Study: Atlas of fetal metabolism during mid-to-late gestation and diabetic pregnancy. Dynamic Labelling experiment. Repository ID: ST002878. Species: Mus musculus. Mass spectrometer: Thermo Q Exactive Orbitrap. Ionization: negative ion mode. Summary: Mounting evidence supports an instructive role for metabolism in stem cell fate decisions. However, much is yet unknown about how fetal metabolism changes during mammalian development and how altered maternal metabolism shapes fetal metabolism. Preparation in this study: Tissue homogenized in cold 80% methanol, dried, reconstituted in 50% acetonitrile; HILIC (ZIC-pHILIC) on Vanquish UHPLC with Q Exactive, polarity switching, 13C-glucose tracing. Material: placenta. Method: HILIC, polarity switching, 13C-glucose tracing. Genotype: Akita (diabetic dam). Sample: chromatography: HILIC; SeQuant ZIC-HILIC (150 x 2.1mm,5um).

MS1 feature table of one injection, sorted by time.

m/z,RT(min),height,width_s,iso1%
192.0216,19.95,1.3e4,161,-
132.0286,19.95,9.8e3,46,-
177.0905,19.95,7.8e3,23,-
232.9357,20.00,1.2e5,395,-
329.9230,20.00,7.4e4,365,-
566.8378,20.00,3.6e4,326,-
352.8815,20.00,2.8e4,263,-
270.8924,20.00,1.9e4,355,-
510.8734,20.00,1.8e4,346,-
334.8837,20.00,1.2e4,286,-
229.0709,20.00,9.5e3,75,-
219.9385,20.00,8.3e3,52,-
484.8772,20.05,8.0e4,95,-
252.9433,20.05,3.0e4,349,-
411.0877,20.05,2.1e4,197,-
381.2012,20.05,8.5e3,23,-
94.9823,20.11,1.9e4,65,-
312.9022,20.11,1.5e4,440,-
99.0549,20.11,9.4e3,20,-
274.8794,20.11,9.4e3,112,-
212.0922,20.11,9.0e3,56,-
185.9630,20.11,7.7e3,39,-
251.9459,20.16,4.1e4,379,-
255.9174,20.16,2.7e4,428,-
409.8967,20.16,1.2e4,92,-
154.0493,20.16,9.3e3,33,-
156.9471,20.16,8.9e3,33,-
162.9559,20.22,4.7e4,269,-
156.9550,20.22,1.9e4,59,-
352.8401,20.22,1.6e4,473,-
183.1011,20.22,1.2e4,75,-
492.8605,20.22,1.1e4,95,-
146.9858,20.22,9.4e3,134,-
195.0502,20.22,8.4e3,23,-
441.8498,20.27,1.3e4,75,-
135.0377,20.27,9.8e3,29,-
274.8908,20.33,1.5e4,270,-
507.9603,20.33,1.2e4,379,-
103.0385,20.33,9.6e3,69,-
276.9310,20.38,1.0e4,16,-
269.2110,20.38,9.1e3,36,-
232.9480,20.43,3.6e4,306,-
94.9883,20.43,1.4e4,171,-
252.9507,20.43,1.1e4,59,-
416.8301,20.43,1.0e4,88,-
128.0700,20.43,9.7e3,42,-
161.0816,20.43,9.3e3,69,-
292.9151,20.49,5.1e4,292,-
310.8841,20.54,1.0e4,43,-
97.0279,20.54,9.1e3,26,-
470.8509,20.60,1.9e4,293,-
233.9352,20.60,1.4e4,349,-
166.0469,20.60,1.2e4,85,-
358.8904,20.60,1.1e4,151,-
156.1013,20.60,9.5e3,75,-
132.0286,20.60,9.5e3,52,-
214.9251,20.65,2.4e4,365,-
332.9073,20.65,1.8e4,292,-
94.9946,20.65,1.5e4,39,-
574.7802,20.65,9.6e3,62,-
492.8329,20.71,2.4e4,326,-
173.9683,20.71,2.1e4,368,-
174.9655,20.71,1.4e4,329,-
105.0541,20.71,9.7e3,92,-
71.0123,20.71,9.2e3,46,-
155.0809,20.71,8.9e3,53,-
154.9705,20.82,1.0e5,292,-
272.9286,20.82,7.8e3,16,-
124.9898,20.87,8.7e3,23,-
155.9577,20.93,3.4e4,381,-
358.8469,20.93,9.8e3,79,-
210.9301,20.93,9.3e3,56,-
356.8636,20.93,9.1e3,33,-
133.0126,20.93,9.1e3,30,-
458.8496,20.93,9.0e3,20,-
135.0377,20.99,1.0e4,23,-
241.2160,20.99,1.0e4,144,-
183.0657,20.99,1.0e4,121,-
181.0603,20.99,9.5e3,33,-
177.0905,20.99,7.9e3,49,-
109.0028,21.04,9.8e3,26,-
224.0815,21.04,9.3e3,39,-
240.9485,21.04,9.0e3,43,-
208.9331,21.09,2.2e4,99,-
96.9868,21.09,1.1e4,92,-
156.0551,21.09,9.3e3,98,-
460.8421,21.15,1.0e4,95,-
386.1803,21.15,8.2e3,39,-
194.9631,21.20,2.4e4,299,-
156.9545,21.20,1.8e4,39,-
94.0031,21.20,1.1e4,46,-
117.0442,21.20,1.0e4,82,-
336.8969,21.20,9.6e3,23,-
94.0074,21.26,2.6e4,315,-
205.1583,21.26,1.0e4,46,-
209.0665,21.26,9.4e3,16,-
125.0955,21.26,9.0e3,26,-
547.9527,21.31,1.9e4,452,-
99.0548,21.31,1.1e4,46,-
392.8740,21.37,2.0e4,299,-
276.9251,21.37,1.7e4,236,-
220.9473,21.37,1.2e4,435,-
432.8538,21.37,1.1e4,43,-
137.0227,21.37,1.0e4,75,-
181.0715,21.37,1.0e4,53,-
377.8404,21.37,9.7e3,16,-
99.0265,21.37,8.2e3,20,-
94.9883,21.42,1.2e4,30,-
469.9755,21.42,1.1e4,118,-
182.9869,21.42,9.5e3,30,-
155.0809,21.48,1.1e4,13,-
242.1027,21.48,1.0e4,33,-
277.1829,21.48,9.9e3,36,-
347.8568,21.48,9.0e3,30,-
366.0458,21.48,8.5e3,39,-
96.9957,21.53,2.6e4,342,-
256.9145,21.53,2.2e4,482,-
156.0551,21.53,8.8e3,23,-
437.8250,21.59,1.3e4,102,-
183.0658,21.59,1.0e4,36,-
244.0826,21.59,9.2e3,33,-
288.0691,21.64,1.9e4,305,-
552.7991,21.70,2.1e4,345,-
436.8669,21.70,1.1e4,66,-
103.0385,21.70,9.6e3,59,-
215.0552,21.75,1.2e4,266,-
156.9546,21.81,1.6e4,62,-
569.9345,21.81,1.2e4,161,-
254.9301,21.86,3.2e4,322,-
170.0806,21.91,1.8e4,721,-
166.0455,21.91,1.7e4,505,-
99.0071,21.91,1.1e4,20,-
176.0814,21.91,1.0e4,30,-
161.0816,21.91,8.9e3,42,-
156.9550,21.97,1.7e4,42,-
114.9500,21.97,1.5e4,249,-
143.0334,21.97,1.3e4,242,-
165.0654,21.97,7.8e3,26,-
94.9946,22.02,1.4e4,46,-
141.0541,22.08,1.2e4,131,-
132.0286,22.08,9.8e3,56,-
207.1123,22.08,7.9e3,33,-
136.9898,22.13,2.1e4,299,-
262.1436,22.13,1.2e4,141,-
204.0875,22.13,1.1e4,154,-
386.8456,22.19,9.5e3,33,-
146.9858,22.19,9.5e3,49,-
122.0708,22.19,9.5e3,16,-
229.0711,22.19,9.1e3,26,-
181.0603,22.24,1.1e4,69,-
376.8586,22.30,1.1e5,525,16
397.8361,22.30,1.2e4,75,-
96.0439,22.30,1.0e4,46,-
414.8559,22.35,1.6e4,292,-
199.0961,22.35,1.4e4,724,-
94.9883,22.35,1.3e4,36,-
240.1421,22.40,1.6e4,673,-
358.8470,22.40,1.3e4,29,-
398.8379,22.40,1.1e4,29,-
71.0123,22.40,1.1e4,78,-
294.9103,22.46,7.8e4,475,-
276.8998,22.46,4.9e4,448,-
498.7976,22.46,1.5e4,79,-
542.7886,22.46,1.1e4,33,-
442.8293,22.46,1.1e4,20,-
514.8139,22.46,1.1e4,42,-
400.8394,22.46,1.1e4,23,-
354.8889,22.46,1.0e4,29,-
177.0905,22.46,9.4e3,20,-
174.0293,22.46,9.3e3,23,-
100.0024,22.51,4.4e4,154,-
416.8515,22.51,3.5e4,46,-
290.8870,22.51,2.1e4,16,-
294.9223,22.51,1.4e4,305,-
460.8403,22.51,1.2e4,29,-
382.8635,22.57,5.5e4,26,-
316.8917,22.57,5.2e4,79,-
482.8220,22.57,3.9e4,26,-
342.8707,22.57,3.0e4,33,-
343.8685,22.57,3.0e4,23,-
396.8500,22.57,2.4e4,13,-
224.9144,22.57,1.4e4,105,-
203.0920,22.57,1.1e4,319,-
220.0825,22.57,9.2e3,85,-
448.8349,22.62,3.8e4,23,42
355.8770,22.62,3.6e4,23,-
363.8649,22.62,2.6e4,16,-
340.9072,22.62,2.2e4,23,-
322.8908,22.62,2.2e4,20,-
117.0541,22.62,1.6e4,752,-
117.0442,22.62,1.1e4,75,-
375.8727,22.68,2.3e4,16,-
588.7861,22.68,1.8e4,20,-
388.8619,22.68,1.5e4,13,-
155.0697,22.68,1.4e4,515,-
166.0469,22.68,1.2e4,36,-
274.9361,22.68,1.1e4,13,-
156.0550,22.68,1.0e4,42,-
372.8913,22.73,5.7e4,60,-
488.8264,22.73,3.1e4,36,-
